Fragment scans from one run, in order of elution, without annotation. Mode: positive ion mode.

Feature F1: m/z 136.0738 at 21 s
pico 82.0391 intens. 128; pico 91.0534 intens. 432; pico 92.0230 intens. 99; pico 92.0587 intens. 33; pico 93.0070 intens. 27; pico 94.0397 intens. 147; pico 107.0479 intens. 282; pico 108.0490 intens. 33; pico 110.0332 intens. 886; pico 111.0349 intens. 25; pico 117.0556 intens. 22; pico 119.0336 intens. 1000; pico 120.0182 intens. 46; pico 120.0334 intens. 49

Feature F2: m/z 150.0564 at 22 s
pico 110.0336 intens. 249; pico 128.0436 intens. 62; pico 134.0453 intens. 65; pico 135.0287 intens. 1000; pico 136.0349 intens. 54

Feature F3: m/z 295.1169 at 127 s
pico 86.0940 intens. 29; pico 91.0542 intens. 104; pico 110.0699 intens. 21; pico 119.0477 intens. 175; pico 136.0737 intens. 1000; pico 137.0767 intens. 99

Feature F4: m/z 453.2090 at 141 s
pico 120.0795 intens. 1000; pico 121.0820 intens. 145; pico 136.0733 intens. 66; pico 175.1176 intens. 154; pico 177.1008 intens. 822; pico 178.1032 intens. 89; pico 205.0965 intens. 175; pico 255.1432 intens. 394; pico 272.1704 intens. 117; pico 288.0807 intens. 125; pico 326.1816 intens. 81; pico 343.2066 intens. 267; pico 344.2116 intens. 69; pico 359.1183 intens. 90

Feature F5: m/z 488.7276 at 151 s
pico 120.0793 intens. 1000; pico 121.0825 intens. 119; pico 129.0640 intens. 60; pico 175.1176 intens. 130; pico 177.1009 intens. 141; pico 191.1159 intens. 56; pico 205.0952 intens. 55; pico 255.1441 intens. 285; pico 272.1701 intens. 97; pico 276.1332 intens. 60; pico 288.0825 intens. 99; pico 343.2061 intens. 212; pico 359.1196 intens. 62; pico 458.2352 intens. 115

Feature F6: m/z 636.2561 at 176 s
pico 86.0962 intens. 35; pico 141.1008 intens. 44; pico 169.0947 intens. 85; pico 171.1113 intens. 46; pico 195.1116 intens. 36; pico 199.1797 intens. 78; pico 227.1734 intens. 75; pico 244.1643 intens. 90; pico 245.1112 intens. 374; pico 284.1947 intens. 48; pico 342.1651 intens. 1000; pico 343.1673 intens. 120; pico 413.2026 intens. 113; pico 636.2560 intens. 66

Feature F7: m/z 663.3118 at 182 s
pico 145.0589 intens. 159; pico 155.0803 intens. 99; pico 175.1168 intens. 221; pico 185.0908 intens. 111; pico 202.0804 intens. 151; pico 285.1175 intens. 158; pico 303.1273 intens. 92; pico 361.1823 intens. 89; pico 368.1578 intens. 145; pico 386.1653 intens. 160; pico 517.2072 intens. 102; pico 531.2882 intens. 124; pico 628.3411 intens. 1000; pico 629.3445 intens. 315

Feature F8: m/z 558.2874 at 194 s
pico 104.0519 intens. 342; pico 127.0844 intens. 548; pico 155.0791 intens. 556; pico 160.0777 intens. 1000; pico 169.1316 intens. 432; pico 197.1255 intens. 429; pico 205.0984 intens. 434; pico 215.1370 intens. 502; pico 255.1440 intens. 601; pico 272.1691 intens. 462; pico 365.2050 intens. 382; pico 413.7304 intens. 918; pico 414.2342 intens. 416; pico 533.2849 intens. 494

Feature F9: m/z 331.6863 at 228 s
pico 86.0954 intens. 657; pico 103.0529 intens. 542; pico 110.0694 intens. 473; pico 120.0792 intens. 1000; pico 130.0628 intens. 532; pico 143.1167 intens. 458; pico 166.0587 intens. 597; pico 237.1315 intens. 552; pico 255.1134 intens. 378; pico 329.1856 intens. 448

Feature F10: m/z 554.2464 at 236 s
pico 120.0811 intens. 7; pico 337.2495 intens. 7; pico 462.2658 intens. 11; pico 494.2264 intens. 7; pico 500.2137 intens. 24; pico 501.2188 intens. 11; pico 518.2247 intens. 89; pico 519.2247 intens. 25; pico 520.2244 intens. 7; pico 536.2351 intens. 264; pico 537.2391 intens. 76; pico 538.2396 intens. 26; pico 545.2532 intens. 7; pico 554.2454 intens. 1000

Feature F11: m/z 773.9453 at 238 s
pico 126.0200 intens. 205; pico 229.1530 intens. 51; pico 319.2421 intens. 37; pico 337.2507 intens. 232; pico 338.2562 intens. 64; pico 355.2628 intens. 127; pico 462.2676 intens. 558; pico 463.2714 intens. 160; pico 464.2704 intens. 57; pico 480.2771 intens. 1000; pico 481.2813 intens. 315; pico 482.2799 intens. 110; pico 498.2881 intens. 96; pico 516.2969 intens. 39

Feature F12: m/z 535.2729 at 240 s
pico 126.0206 intens. 404; pico 148.0020 intens. 1000; pico 337.2531 intens. 321; pico 338.2544 intens. 106; pico 355.2623 intens. 126; pico 462.2645 intens. 395; pico 463.2704 intens. 183; pico 480.2779 intens. 299; pico 481.2782 intens. 119; pico 484.2492 intens. 151; pico 502.2597 intens. 313; pico 518.2241 intens. 579; pico 519.2281 intens. 147; pico 520.2663 intens. 151

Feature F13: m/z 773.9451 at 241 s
pico 126.0203 intens. 284; pico 161.1316 intens. 30; pico 319.2401 intens. 41; pico 337.2517 intens. 184; pico 338.2544 intens. 52; pico 355.2624 intens. 152; pico 356.2655 intens. 39; pico 462.2663 intens. 493; pico 463.2694 intens. 159; pico 464.2682 intens. 54; pico 480.2772 intens. 1000; pico 481.2809 intens. 321; pico 482.2797 intens. 95; pico 498.2871 intens. 113

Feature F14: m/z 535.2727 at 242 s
pico 126.0205 intens. 436; pico 148.0023 intens. 1000; pico 337.2495 intens. 245; pico 355.2623 intens. 194; pico 395.2536 intens. 116; pico 413.2666 intens. 123; pico 462.2664 intens. 327; pico 463.2706 intens. 79; pico 480.2768 intens. 292; pico 484.2492 intens. 114; pico 502.2603 intens. 299; pico 518.2250 intens. 323; pico 519.2294 intens. 107; pico 520.2649 intens. 232

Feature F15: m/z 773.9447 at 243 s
pico 126.0201 intens. 333; pico 213.1594 intens. 64; pico 302.1476 intens. 181; pico 312.2266 intens. 65; pico 337.2529 intens. 191; pico 338.2544 intens. 50; pico 355.2626 intens. 146; pico 356.2634 intens. 46; pico 462.2664 intens. 528; pico 463.2713 intens. 146; pico 480.2771 intens. 1000; pico 481.2801 intens. 283; pico 482.2778 intens. 104; pico 498.2876 intens. 125

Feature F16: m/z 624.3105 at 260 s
pico 247.1097 intens. 47; pico 393.9694 intens. 24; pico 455.9866 intens. 25; pico 475.9926 intens. 23; pico 477.9882 intens. 45; pico 540.0058 intens. 112; pico 558.0157 intens. 42; pico 622.0288 intens. 1000

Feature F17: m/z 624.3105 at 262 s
pico 393.9702 intens. 22; pico 475.9917 intens. 24; pico 477.9878 intens. 42; pico 540.0059 intens. 110; pico 558.0168 intens. 41; pico 622.0291 intens. 1000

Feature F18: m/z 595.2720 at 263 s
pico 536.2300 intens. 20; pico 554.2468 intens. 159; pico 555.2474 intens. 52; pico 572.2564 intens. 1000; pico 573.2600 intens. 322; pico 574.2581 intens. 111; pico 575.2565 intens. 22

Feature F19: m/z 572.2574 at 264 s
pico 179.0313 intens. 49; pico 337.2524 intens. 71; pico 355.2679 intens. 39; pico 462.2685 intens. 149; pico 516.1869 intens. 232; pico 534.1944 intens. 112; pico 535.1995 intens. 76; pico 536.2440 intens. 60; pico 552.2001 intens. 82; pico 553.2087 intens. 43; pico 554.2427 intens. 266; pico 555.2452 intens. 42; pico 570.2195 intens. 85; pico 572.2560 intens. 1000

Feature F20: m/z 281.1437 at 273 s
pico 98.9749 intens. 47; pico 110.9715 intens. 43; pico 123.0794 intens. 132; pico 135.0807 intens. 43; pico 151.0734 intens. 1000; pico 152.0776 intens. 80; pico 163.0722 intens. 35; pico 195.0685 intens. 147; pico 213.0776 intens. 325; pico 214.0861 intens. 42; pico 231.0896 intens. 447; pico 243.0869 intens. 42; pico 249.1008 intens. 58; pico 279.0932 intens. 38

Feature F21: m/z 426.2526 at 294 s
pico 145.0988 intens. 107; pico 225.1630 intens. 95; pico 227.1424 intens. 115; pico 245.1517 intens. 162; pico 253.1572 intens. 95; pico 271.1687 intens. 141; pico 317.2241 intens. 138; pico 335.2356 intens. 478; pico 336.2407 intens. 145; pico 353.2467 intens. 1000; pico 354.2502 intens. 270; pico 371.2555 intens. 309; pico 372.2605 intens. 88; pico 409.2034 intens. 109

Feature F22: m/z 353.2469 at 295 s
pico 143.0839 intens. 895; pico 145.0990 intens. 1000; pico 157.0990 intens. 609; pico 183.1141 intens. 746; pico 185.1309 intens. 550; pico 197.1319 intens. 738; pico 199.1461 intens. 674; pico 209.1307 intens. 705; pico 225.1617 intens. 858; pico 235.1471 intens. 749; pico 243.1357 intens. 838; pico 245.1521 intens. 540; pico 297.1842 intens. 578; pico 353.2469 intens. 874

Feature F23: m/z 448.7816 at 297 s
pico 95.0833 intens. 48; pico 133.0973 intens. 39; pico 147.1137 intens. 53; pico 159.1148 intens. 103; pico 355.2621 intens. 185; pico 356.2640 intens. 37; pico 411.2208 intens. 57; pico 419.2608 intens. 44; pico 429.2323 intens. 366; pico 430.2343 intens. 79; pico 437.2710 intens. 52; pico 446.2796 intens. 110; pico 446.7811 intens. 40; pico 447.2406 intens. 1000

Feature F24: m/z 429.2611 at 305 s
pico 121.1008 intens. 24; pico 147.1177 intens. 25; pico 255.2050 intens. 26; pico 354.2552 intens. 25; pico 355.2594 intens. 56; pico 373.2728 intens. 33; pico 429.2606 intens. 1000

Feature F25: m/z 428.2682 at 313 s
pico 145.0984 intens. 38; pico 147.1149 intens. 51; pico 159.1148 intens. 41; pico 199.1465 intens. 55; pico 213.1625 intens. 66; pico 227.1778 intens. 46; pico 245.1521 intens. 54; pico 337.2519 intens. 42; pico 355.2624 intens. 1000; pico 356.2665 intens. 223; pico 373.2729 intens. 52; pico 393.2093 intens. 36; pico 411.2207 intens. 137; pico 412.2238 intens. 36

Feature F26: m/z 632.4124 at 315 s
pico 245.1519 intens. 31; pico 337.2549 intens. 44; pico 355.2621 intens. 1000; pico 356.2662 intens. 270; pico 357.2679 intens. 35; pico 373.2737 intens. 144; pico 374.2757 intens. 31; pico 429.2297 intens. 38; pico 447.2410 intens. 250; pico 448.2501 intens. 49; pico 465.2520 intens. 555; pico 466.2563 intens. 148; pico 467.2518 intens. 25; pico 483.2611 intens. 88

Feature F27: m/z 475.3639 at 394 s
pico 81.0691 intens. 71; pico 130.0848 intens. 85; pico 155.0775 intens. 55; pico 165.0871 intens. 120; pico 172.1062 intens. 367; pico 173.1110 intens. 57; pico 203.1763 intens. 56; pico 335.1910 intens. 106; pico 339.2874 intens. 60; pico 416.3167 intens. 148; pico 458.3407 intens. 86; pico 475.3634 intens. 1000

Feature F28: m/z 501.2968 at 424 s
pico 145.9980 intens. 54; pico 194.9993 intens. 119; pico 308.9424 intens. 112; pico 341.3047 intens. 557; pico 342.3121 intens. 71; pico 364.9635 intens. 79; pico 381.2930 intens. 63; pico 433.1952 intens. 89; pico 443.2503 intens. 106; pico 461.2637 intens. 1000; pico 462.2674 intens. 181; pico 477.2301 intens. 177; pico 478.2364 intens. 56; pico 495.2396 intens. 137

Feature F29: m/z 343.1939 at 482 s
pico 165.0200 intens. 37; pico 189.0414 intens. 47; pico 201.0343 intens. 49; pico 223.0649 intens. 39; pico 229.0734 intens. 53; pico 263.0958 intens. 52; pico 343.1934 intens. 1000

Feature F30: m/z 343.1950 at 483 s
pico 105.0668 intens. 37; pico 153.0198 intens. 43; pico 165.0161 intens. 37; pico 211.0596 intens. 72; pico 223.0669 intens. 56; pico 343.1943 intens. 1000

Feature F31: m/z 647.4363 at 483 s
pico 343.1934 intens. 1000; pico 344.1973 intens. 241; pico 345.2010 intens. 45; pico 345.2377 intens. 74; pico 347.1872 intens. 27; pico 361.2032 intens. 339; pico 362.2078 intens. 118; pico 384.2201 intens. 22

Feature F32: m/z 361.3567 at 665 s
pico 123.0903 intens. 213; pico 148.9568 intens. 30; pico 346.3379 intens. 48; pico 359.2391 intens. 53; pico 361.3576 intens. 1000

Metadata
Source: Mus musculus
Instrument: impact
Preparation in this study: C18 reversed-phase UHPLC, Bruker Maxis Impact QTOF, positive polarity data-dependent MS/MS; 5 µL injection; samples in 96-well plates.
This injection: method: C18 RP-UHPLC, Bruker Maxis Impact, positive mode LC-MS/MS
